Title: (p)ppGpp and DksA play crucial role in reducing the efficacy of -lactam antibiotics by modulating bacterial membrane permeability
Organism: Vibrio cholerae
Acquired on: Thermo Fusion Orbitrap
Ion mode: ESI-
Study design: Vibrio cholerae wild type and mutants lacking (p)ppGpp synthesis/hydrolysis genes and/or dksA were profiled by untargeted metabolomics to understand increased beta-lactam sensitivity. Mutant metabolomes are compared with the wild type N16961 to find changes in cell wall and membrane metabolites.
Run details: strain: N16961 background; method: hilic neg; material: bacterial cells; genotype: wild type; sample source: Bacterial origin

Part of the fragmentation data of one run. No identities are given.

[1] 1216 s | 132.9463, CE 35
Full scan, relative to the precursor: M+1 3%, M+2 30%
59.014/100;60.061/21;92.016/19

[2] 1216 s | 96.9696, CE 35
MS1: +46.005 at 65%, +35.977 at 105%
50.956/7;51.060/7;60.993/100;66.880/7;69.040/7

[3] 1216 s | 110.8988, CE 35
51.222/83;53.435/86;63.911/100;69.234/93;75.970/96;81.884/93;94.459/94;99.533/92

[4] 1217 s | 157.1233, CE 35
59.014/100

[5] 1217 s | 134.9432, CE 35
54.057/20;59.013/42;68.029/19;90.935/26;99.925/100

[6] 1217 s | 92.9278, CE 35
53.409/32;54.436/34;59.013/69;65.014/100;65.998/47;72.306/33;79.375/33;80.269/34

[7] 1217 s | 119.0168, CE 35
59.014/100

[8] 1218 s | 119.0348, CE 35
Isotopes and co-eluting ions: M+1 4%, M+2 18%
59.014/100

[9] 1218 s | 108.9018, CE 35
51.478/100;66.260/98;92.752/92

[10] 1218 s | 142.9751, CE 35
59.014/100;60.017/5;80.916/8

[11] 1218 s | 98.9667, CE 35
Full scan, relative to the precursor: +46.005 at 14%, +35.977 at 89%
55.733/17;59.013/36;60.993/100;62.775/17;66.332/19;80.181/19;87.060/18;88.209/18

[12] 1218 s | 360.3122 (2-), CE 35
53.076/4;53.588/4;59.014/100;66.914/4;80.183/4;85.343/5;108.901/7;110.898/10;133.589/5;162.627/5;168.419/5;178.288/5;181.176/4;196.303/5;202.703/5;203.975/4;236.861/22;243.819/4;444.042/5

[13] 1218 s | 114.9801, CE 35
55.906/66;59.013/100;71.891/81;75.922/72;110.147/77

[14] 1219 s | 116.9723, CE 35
59.013/76;83.875/24;99.925/100

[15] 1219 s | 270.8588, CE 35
59.014/57;105.044/39;117.094/48;132.946/100;199.020/42;236.943/41

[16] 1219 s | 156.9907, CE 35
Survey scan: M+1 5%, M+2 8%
59.014/100

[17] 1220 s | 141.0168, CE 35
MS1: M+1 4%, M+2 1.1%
59.014/100

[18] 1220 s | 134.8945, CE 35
59.013/30;99.925/44;127.048/9;134.894/100

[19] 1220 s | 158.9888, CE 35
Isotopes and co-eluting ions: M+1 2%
59.014/100;60.993/6;61.018/5

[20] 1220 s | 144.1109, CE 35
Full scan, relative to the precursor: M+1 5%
55.502/43;58.180/48;68.688/40;72.767/51;80.179/43;80.283/47;99.649/50;111.474/48;113.198/47;144.111/100

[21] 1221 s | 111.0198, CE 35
56.769/91;57.222/88;63.818/85;63.927/86;66.378/82;67.026/91;69.469/88;75.269/100;93.820/95

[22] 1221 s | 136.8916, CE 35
79.088/28;81.092/30;93.034/51;94.115/35;133.127/34;136.891/100

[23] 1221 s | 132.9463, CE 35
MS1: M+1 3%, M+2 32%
59.013/100;76.942/21;85.056/17;101.088/20;123.836/23

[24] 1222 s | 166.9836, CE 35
120.942/53;138.952/51;148.973/100;166.983/90

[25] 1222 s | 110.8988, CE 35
50.987/79;53.316/83;61.845/74;71.967/80;74.291/100;87.654/81;99.012/93

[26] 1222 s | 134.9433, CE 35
55.077/24;59.013/21;60.993/21;92.042/18;99.925/100;107.050/24

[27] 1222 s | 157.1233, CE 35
59.014/100

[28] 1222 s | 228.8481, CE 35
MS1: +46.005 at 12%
51.715/47;59.013/100;65.166/54;76.448/51;77.135/52;108.209/50;120.614/52;165.785/50;184.362/44

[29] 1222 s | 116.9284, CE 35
59.013/100;71.989/25;99.925/84;116.928/52

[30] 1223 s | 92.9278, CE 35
56.640/33;59.013/100;65.014/76;80.089/35

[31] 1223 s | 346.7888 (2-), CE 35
67.897/23;108.901/100;110.899/63;130.607/28;139.891/28;149.991/38;149.997/38;150.003/26;150.016/38;173.555/37;202.711/24;228.085/27;261.551/26;269.629/24;312.637/24;336.429/25;576.550/28

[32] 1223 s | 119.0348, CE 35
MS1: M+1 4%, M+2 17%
59.014/100

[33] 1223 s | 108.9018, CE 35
53.642/86;66.565/85;74.637/100

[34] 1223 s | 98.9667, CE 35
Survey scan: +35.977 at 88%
51.233/19;60.993/100;65.493/17;66.628/18;68.315/20;78.733/18;84.653/18;94.276/18

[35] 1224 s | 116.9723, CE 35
59.013/100;60.726/34;63.376/36;97.310/32;99.925/77;107.814/33

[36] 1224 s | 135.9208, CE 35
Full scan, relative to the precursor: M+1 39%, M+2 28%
61.988/100;68.992/16;110.066/17

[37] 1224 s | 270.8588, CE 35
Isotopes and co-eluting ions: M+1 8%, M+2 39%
50.077/43;59.013/100;99.916/58;150.995/51;199.762/54

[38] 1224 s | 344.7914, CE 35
56.965/23;66.889/24;70.021/30;108.901/100;120.091/29;174.017/26;284.267/50

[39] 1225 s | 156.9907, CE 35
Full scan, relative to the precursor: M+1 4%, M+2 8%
59.014/100

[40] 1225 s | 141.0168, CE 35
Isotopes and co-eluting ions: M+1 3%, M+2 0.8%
59.014/100

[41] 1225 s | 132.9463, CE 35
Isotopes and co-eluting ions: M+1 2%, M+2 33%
59.014/100;65.084/15;118.949/15;129.928/14

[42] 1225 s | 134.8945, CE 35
58.078/10;59.013/11;97.872/11;99.925/16;127.988/9;134.894/100

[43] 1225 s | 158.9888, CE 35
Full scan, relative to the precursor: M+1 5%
59.014/100;60.993/7;61.018/4

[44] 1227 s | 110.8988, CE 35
51.137/78;52.626/92;57.134/100;57.177/83;59.104/88;69.198/84;93.193/85;93.811/95

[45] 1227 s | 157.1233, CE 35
59.014/100

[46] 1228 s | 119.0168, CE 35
59.014/100

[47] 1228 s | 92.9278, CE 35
56.857/41;59.013/100;65.014/76;65.998/57;66.362/50;70.667/48;79.804/44;89.489/49

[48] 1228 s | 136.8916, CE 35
61.988/39;93.045/30;94.876/31;99.077/31;136.891/100

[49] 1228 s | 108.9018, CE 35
55.957/91;56.922/83;77.087/100;92.058/91

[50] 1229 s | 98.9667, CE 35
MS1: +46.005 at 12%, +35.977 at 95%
59.013/55;60.993/100;75.076/24;81.903/23

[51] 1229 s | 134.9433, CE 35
59.013/47;99.925/100

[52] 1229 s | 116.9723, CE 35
52.553/27;59.013/100;76.427/27;93.430/28;99.925/67

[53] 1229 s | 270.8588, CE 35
54.037/68;55.912/79;59.013/100;62.950/74;99.006/75;115.050/80;121.922/77;144.966/93;180.904/78;229.084/97

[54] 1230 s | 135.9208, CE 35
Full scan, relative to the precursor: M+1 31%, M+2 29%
50.056/14;59.891/16;61.988/100;69.057/17;72.990/15;124.953/17

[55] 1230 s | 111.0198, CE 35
51.330/82;52.242/81;54.944/72;55.850/76;56.240/81;57.271/80;61.191/98;65.156/83;69.431/100;76.275/89;85.615/83;87.782/89;91.041/82;92.603/93;93.886/77;95.766/79

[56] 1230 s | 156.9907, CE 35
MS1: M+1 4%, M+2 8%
59.014/100

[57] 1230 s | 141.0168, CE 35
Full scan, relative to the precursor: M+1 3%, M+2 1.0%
59.014/100

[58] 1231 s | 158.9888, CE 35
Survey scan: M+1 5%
59.014/100;60.993/7;61.018/5

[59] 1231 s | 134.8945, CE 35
57.944/13;59.014/20;99.925/34;134.894/100

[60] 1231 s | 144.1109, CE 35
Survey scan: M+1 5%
54.020/38;61.988/91;77.929/41;99.925/44;144.110/100

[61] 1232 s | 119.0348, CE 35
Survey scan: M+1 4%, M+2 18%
59.014/100

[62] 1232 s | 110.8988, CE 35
56.897/100;63.788/90;98.068/93

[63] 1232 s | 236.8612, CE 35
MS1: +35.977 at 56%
59.013/96;72.969/100;82.892/48;89.011/45;112.946/53;163.146/47;214.892/46;225.015/52;225.273/46;236.861/51
